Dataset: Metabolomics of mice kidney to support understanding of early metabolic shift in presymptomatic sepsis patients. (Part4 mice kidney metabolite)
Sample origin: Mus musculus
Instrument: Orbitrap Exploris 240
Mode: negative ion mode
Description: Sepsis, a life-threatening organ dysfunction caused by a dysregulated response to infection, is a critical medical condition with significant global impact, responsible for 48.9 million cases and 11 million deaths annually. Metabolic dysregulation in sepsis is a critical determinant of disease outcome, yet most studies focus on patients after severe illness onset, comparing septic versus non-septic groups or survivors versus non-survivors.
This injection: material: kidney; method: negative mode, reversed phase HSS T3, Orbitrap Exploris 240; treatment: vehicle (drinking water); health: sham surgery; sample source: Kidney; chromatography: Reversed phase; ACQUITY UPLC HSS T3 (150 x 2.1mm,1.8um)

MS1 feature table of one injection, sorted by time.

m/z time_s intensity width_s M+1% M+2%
135.030 303 4.1e4 4 - -
624.042 303 4.1e4 3 - -
511.921 303 3.9e4 3 - -
145.051 304 3.0e5 3 - -
232.931 304 1.3e5 6 13 -
188.941 304 1.2e5 4 14 -
366.998 304 9.1e4 3 - -
681.064 304 6.6e4 3 - -
339.838 304 6.6e4 9 - -
408.001 304 6.5e4 3 - -
229.937 304 6.2e4 5 - -
157.931 304 5.9e4 5 - -
175.942 304 4.9e4 11 - -
397.032 304 4.8e4 3 - -
476.040 304 4.6e4 3 - -
459.996 305 3.1e5 3 18 -
484.936 305 2.6e5 3 52 65
449.968 305 1.5e5 3 - -
504.994 305 1.0e5 3 - -
487.941 305 9.7e4 3 - -
428.059 305 9.1e4 3 - -
520.913 305 8.7e4 3 - -
559.922 305 6.9e4 3 - -
494.965 305 6.8e4 3 - -
415.231 305 6.1e4 3 - -
522.910 305 6.0e4 3 - -
580.924 305 5.2e4 2 - -
458.988 305 4.1e4 3 - -
604.919 305 3.8e4 3 - -
288.120 305 8.4e4 3 - -
272.162 305 6.8e4 2 - -
417.163 305 5.4e4 2 - -
386.139 306 2.7e5 3 - -
267.099 307 1.5e5 3 - -
282.084 307 1.4e5 3 - -
227.905 307 6.8e4 7 - -
237.934 307 6.1e4 11 - -
229.902 307 4.1e4 13 - -
432.123 308 1.8e5 3 - -
354.107 308 8.8e4 3 - -
318.131 308 7.1e4 3 - -
330.167 308 5.1e4 3 - -
332.031 308 4.3e4 3 - -
336.018 309 3.3e5 3 - -
327.986 309 2.3e5 3 - -
338.015 309 1.2e5 3 - -
300.042 309 6.5e4 3 - -
240.855 309 5.7e4 7 - -
278.115 309 2.5e5 3 - -
237.088 309 8.9e4 3 - -
116.929 310 1.5e5 12 - -
344.076 310 6.8e4 3 - -
406.173 310 6.7e4 3 - -
294.110 310 6.0e4 3 - -
275.918 310 4.9e4 24 - -
141.913 311 4.2e4 28 - -
251.079 312 1.3e5 3 - -
255.822 312 1.3e5 24 - -
377.941 312 5.2e4 3 - -
197.902 312 2.7e5 25 - -
251.104 312 2.3e5 3 - -
238.875 312 1.4e5 24 - -
195.811 312 1.4e5 24 - -
129.867 312 1.4e5 24 - -
257.819 312 1.2e5 25 - -
119.908 312 9.8e4 6 - -
133.907 312 8.6e4 22 - -
283.856 312 8.0e4 24 - -
165.844 312 6.7e4 24 - -
189.870 312 6.6e4 24 - -
373.173 312 5.6e4 3 - -
242.887 312 5.5e4 23 - -
285.853 312 5.4e4 23 - -
226.900 312 4.7e4 25 - -
143.884 312 4.3e4 24 - -
213.873 313 8.7e4 15 - -
275.880 313 4.9e4 25 - -
252.916 314 7.9e4 24 - -
332.031 314 1.7e5 3 - -
311.974 314 1.2e5 3 - -
308.125 314 1.1e5 3 - -
322.002 315 1.3e5 3 - -
287.034 315 5.2e4 3 - -
453.786 315 4.6e4 26 - -
336.859 316 2.3e5 26 - -
187.861 316 1.2e5 26 - -
257.914 316 7.8e4 26 - -
281.114 316 1.0e5 3 - -
338.859 316 7.3e4 26 - -
494.790 316 5.5e4 26 - -
308.864 316 4.1e4 26 - -
283.141 318 9.8e4 3 - -
465.787 318 8.1e4 26 - -
462.221 318 7.4e4 2 - -
122.894 318 4.7e4 24 - -
233.097 319 2.3e5 3 - -
357.961 319 1.8e5 3 - -
251.104 319 1.4e5 3 - -
359.958 319 1.3e5 2 - -
344.183 319 1.2e5 3 - -
321.985 319 1.2e5 3 - -
125.899 319 4.7e4 26 - -
102.949 319 2.9e5 41 - -
342.002 319 2.4e5 3 - -
352.030 319 1.5e5 3 - -
511.793 319 9.5e4 26 25 -
315.065 319 7.8e4 3 - -
531.221 319 7.4e4 3 - -
91.912 319 7.1e4 25 - -
377.978 319 5.2e4 3 - -
375.982 319 4.6e4 3 - -
317.065 319 4.5e4 3 - -
163.929 319 4.0e4 18 - -
407.933 321 1.3e5 3 - -
397.061 321 1.3e5 3 - -
427.991 321 1.1e5 2 - -
409.930 321 8.1e4 3 - -
343.210 321 7.4e4 4 - -
417.962 321 7.3e4 2 - -
382.993 321 6.9e4 2 - -
309.109 321 1.4e5 3 - -
295.094 321 1.1e5 3 - -
277.083 321 4.8e4 3 - -
131.035 321 4.7e4 3 - -
233.013 321 4.1e4 3 - -
292.130 322 1.0e5 3 - -
303.913 322 8.8e4 24 - -
559.237 322 4.8e4 3 - -
416.847 322 4.7e4 26 - -
312.095 323 2.3e5 3 - -
136.910 323 1.9e5 26 - -
390.954 323 1.9e5 3 - -
183.848 323 1.6e5 19 - -
172.868 323 1.3e5 26 - -
335.065 323 1.2e5 3 - -
400.983 323 1.1e5 3 - -
185.845 323 1.0e5 26 - -
392.951 323 8.8e4 3 - -
411.012 323 8.0e4 3 - -
380.082 323 7.3e4 2 - -
182.897 323 7.0e4 28 - -
153.900 323 5.8e4 26 - -
301.131 323 4.8e4 3 - -
266.089 323 4.7e4 3 - -
223.058 323 4.3e4 3 - -
482.790 323 4.2e4 18 - -
316.801 323 4.1e4 22 - -
134.047 323 4.1e4 6 - -
292.167 324 2.4e5 3 - -
180.900 324 2.2e5 25 - -
307.856 324 1.2e5 26 - -
326.830 324 1.2e5 25 - -
395.157 324 7.6e4 2 - -
207.919 324 4.3e4 25 - -
328.828 324 3.9e4 8 - -
238.858 325 8.9e4 9 - -
231.871 325 1.0e5 25 - -
397.061 325 6.7e4 3 - -
197.890 325 6.7e4 9 - -
258.916 325 6.4e4 26 - -
243.890 325 4.6e4 25 - -
185.884 325 4.1e4 25 - -
229.874 326 2.6e5 26 - -
265.119 326 1.9e5 3 - -
144.067 326 1.8e5 3 - -
581.269 326 1.5e5 3 - -
278.960 326 6.7e4 4 - -
288.989 326 6.6e4 3 - -
267.848 326 4.7e4 24 - -
304.908 326 4.3e4 4 - -
197.808 327 2.0e5 10 - -
177.957 327 1.7e5 26 - -
144.923 327 1.5e5 10 - -
123.902 327 1.4e5 26 - -
148.879 327 1.2e5 24 - -
293.885 327 1.2e5 9 - -
119.908 327 1.2e5 5 - -
201.889 327 1.1e5 23 - -
187.873 327 1.1e5 24 - -
199.899 327 1.1e5 25 - -
223.902 327 1.0e5 24 - -
248.904 327 9.6e4 25 - -
123.878 327 9.0e4 24 - -
153.913 327 8.9e4 25 - -
230.843 327 8.2e4 6 - -
233.097 327 7.5e4 3 - -
279.905 327 6.9e4 23 - -
224.895 327 6.7e4 24 - -
265.890 327 6.6e4 10 - -
169.925 327 6.1e4 24 - -
289.934 327 5.0e4 24 - -
115.921 327 5.0e4 8 - -
745.375 327 4.8e4 3 - -
163.897 327 4.6e4 4 - -
259.816 327 4.5e4 24 - -
136.903 327 4.4e4 24 - -
295.882 327 4.2e4 24 - -
211.918 328 2.9e5 24 - -
163.847 328 2.2e5 24 - -
167.928 328 1.8e5 24 - -
209.834 328 1.8e5 24 - -
157.899 328 6.4e4 9 - -
656.715 328 6.2e4 23 - -
234.924 328 5.0e4 23 - -
150.877 328 3.9e4 21 - -
223.840 328 3.9e4 24 - -
219.845 328 2.9e5 25 - -
161.850 328 2.4e5 24 - -
221.842 328 1.9e5 26 - -
219.863 328 1.5e5 24 - -
228.846 328 1.1e5 9 - -
279.099 328 8.3e4 3 - -
199.805 328 8.0e4 10 - -
203.886 328 5.9e4 21 - -
240.872 328 5.3e4 10 - -
233.861 328 5.1e4 21 - -
246.965 328 4.2e4 26 - -
170.833 329 1.7e5 26 - -
168.836 329 1.0e5 26 - -
213.915 329 9.2e4 24 - -
172.830 329 8.5e4 26 - -
265.851 329 7.2e4 24 - -
174.829 329 4.7e4 44 - -
242.852 329 4.7e4 25 - -
141.868 329 4.3e4 27 - -
296.987 330 2.4e5 4 - -
385.032 330 2.0e5 4 - -
431.037 330 1.3e5 2 - -
309.013 330 1.2e5 3 - -
332.964 330 9.0e4 3 - -
334.960 330 9.0e4 4 - -
638.916 330 8.9e4 3 - -
375.003 330 8.4e4 2 - -
334.035 330 5.6e4 3 - -
319.993 330 4.2e4 3 - -
272.125 331 2.8e5 3 - -
263.026 331 1.8e5 4 - -
240.109 331 1.6e5 3 - -
286.177 331 1.4e5 3 - -
298.984 331 1.4e5 5 - -
480.145 331 1.4e5 3 - -
307.986 331 1.3e5 3 - -
315.049 331 1.2e5 4 - -
376.011 331 1.2e5 4 - -
463.982 331 9.9e4 4 - -
305.989 331 9.7e4 4 - -
309.983 331 9.0e4 3 - -
191.020 331 6.0e4 7 - -
322.998 331 5.9e4 3 - -
458.152 331 5.4e4 3 - -
301.989 331 5.1e4 3 - -
306.028 331 4.1e4 3 - -
199.007 331 4.0e4 7 - -
685.285 332 3.2e5 3 - -
442.173 332 3.0e5 3 - -
513.162 332 2.8e5 3 20 -
255.045 332 2.8e5 3 - -
154.089 332 2.3e5 3 - -
232.931 332 2.3e5 7 - -
171.116 332 2.2e5 3 - -
436.135 332 2.2e5 3 - -
603.107 332 2.2e5 3 - -
447.176 332 2.1e5 3 - -
326.060 332 2.1e5 4 23 -
188.941 332 2.1e5 6 17 -
437.144 332 1.8e5 3 - -
488.178 332 1.8e5 3 - -
390.150 332 1.3e5 3 - -
229.937 332 1.3e5 7 - -
634.288 332 1.2e5 3 - -
304.078 332 1.2e5 3 - -
157.931 332 1.1e5 7 - -
185.947 332 1.1e5 6 - -
433.133 332 1.0e5 3 - -
143.952 332 9.8e4 7 - -
415.215 332 9.2e4 3 - -
591.106 332 8.9e4 3 - -
316.057 332 8.7e4 3 - -
175.942 332 8.5e4 7 - -
766.040 332 8.3e4 3 - -
302.080 332 8.1e4 4 - -
262.018 332 7.7e4 3 - -
460.214 332 7.5e4 3 - -
272.047 332 7.0e4 3 - -
186.934 332 6.7e4 6 - -
684.277 332 6.7e4 3 - -
465.954 332 6.5e4 3 - -
449.172 332 6.4e4 3 - -
141.936 332 6.2e4 6 - -
325.013 332 5.5e4 4 - -
473.988 332 5.4e4 3 - -
398.163 332 5.2e4 3 - -
189.940 332 5.2e4 7 - -
508.009 332 4.8e4 3 - -
361.070 332 4.6e4 3 - -
288.157 332 4.5e4 4 - -
493.993 332 4.3e4 3 - -
205.035 332 4.2e4 6 - -
213.124 332 4.1e4 20 - -
290.057 332 4.1e4 3 - -
142.944 332 4.0e4 5 - -
448.010 332 3.8e4 3 - -
513.130 332 2.3e5 2 - -
363.050 332 2.2e5 4 - -
321.001 332 1.5e5 4 - -
386.039 332 1.2e5 4 - -
316.038 332 1.1e5 3 - -
557.154 332 9.6e4 3 - -
399.171 332 8.3e4 3 - -
330.022 332 8.1e4 3 - -
386.005 332 7.9e4 3 - -
297.122 332 7.7e4 3 - -
316.188 332 7.0e4 4 - -
375.976 332 5.9e4 3 - -
316.018 332 4.9e4 4 - -
465.983 332 4.6e4 3 - -
274.141 332 4.3e4 8 - -
550.111 333 2.4e5 3 - -
320.173 333 1.5e5 3 - -
504.105 333 1.4e5 2 - -
349.868 333 6.1e4 87 - -
375.188 333 4.8e4 3 - -
555.191 334 2.9e5 3 38 -
426.089 334 2.3e5 3 - -
435.111 334 1.9e5 3 - -
392.128 334 1.9e5 3 - -
453.170 334 1.6e5 3 - -
324.133 334 1.4e5 3 - -
427.096 334 1.4e5 3 - -
669.184 334 1.2e5 3 - -
434.123 334 1.2e5 3 - -
674.264 334 1.1e5 3 - -
591.171 334 1.0e5 2 - -
402.149 334 6.2e4 3 - -
168.030 334 5.9e4 3 - -
366.131 334 5.9e4 3 - -
326.130 334 5.2e4 4 - -
297.978 334 4.6e4 3 - -
147.045 334 3.1e5 3 - -
661.134 334 3.1e5 3 - -
497.062 334 2.5e5 3 - -
488.200 334 2.0e5 3 - -
318.010 334 1.8e5 3 - -
431.076 334 1.7e5 3 - -
587.007 334 1.5e5 2 - -
312.951 334 1.5e5 3 - -
246.994 334 1.5e5 3 - -
373.209 334 1.3e5 2 - -
299.936 334 1.2e5 4 - -
253.968 334 1.1e5 3 - -
294.030 334 1.0e5 3 - -
280.041 334 8.2e4 3 - -
455.932 334 7.9e4 5 - -
117.056 334 6.6e4 3 - -
464.045 334 6.5e4 3 - -
293.938 334 6.4e4 3 - -
465.938 334 6.3e4 3 - -
316.963 334 5.5e4 3 - -
314.948 334 5.5e4 4 - -
337.957 334 5.4e4 2 - -
433.071 334 5.0e4 3 - -
282.007 334 4.4e4 4 - -
353.020 334 4.3e4 4 - -
287.949 334 4.3e4 3 - -
381.155 334 4.0e4 5 - -
263.997 334 3.8e4 3 - -
496.055 335 3.3e5 4 - -
254.976 335 2.0e5 4 - -
420.035 335 1.6e5 3 - -
367.961 335 1.4e5 4 - -
232.059 335 1.3e5 3 - -
374.049 335 1.3e5 3 - -
472.077 335 1.1e5 3 - -
377.989 335 1.1e5 4 - -
441.045 335 1.1e5 3 - -
322.980 335 1.1e5 3 - -
297.939 335 1.0e5 4 - -
244.130 335 9.0e4 3 - -
421.927 335 8.0e4 3 - -
301.933 335 7.2e4 4 - -
256.973 335 7.2e4 3 - -
575.006 335 6.6e4 3 - -
308.007 335 5.3e4 3 - -
369.957 335 4.7e4 3 - -
301.141 335 4.6e4 3 - -
307.968 335 4.4e4 3 - -
298.965 336 3.3e5 3 - -
288.937 336 2.2e5 5 - -
392.035 336 1.7e5 3 - -
290.934 336 1.4e5 5 - -
354.999 336 1.3e5 4 - -
300.963 336 1.0e5 3 - -
306.999 336 9.8e4 4 - -
532.032 336 9.6e4 4 - -
321.972 336 9.4e4 3 - -
366.953 336 8.9e4 3 - -
630.866 336 8.9e4 3 - -
477.211 336 6.5e4 3 - -
610.048 336 4.4e4 3 - -
426.929 336 4.2e4 5 - -
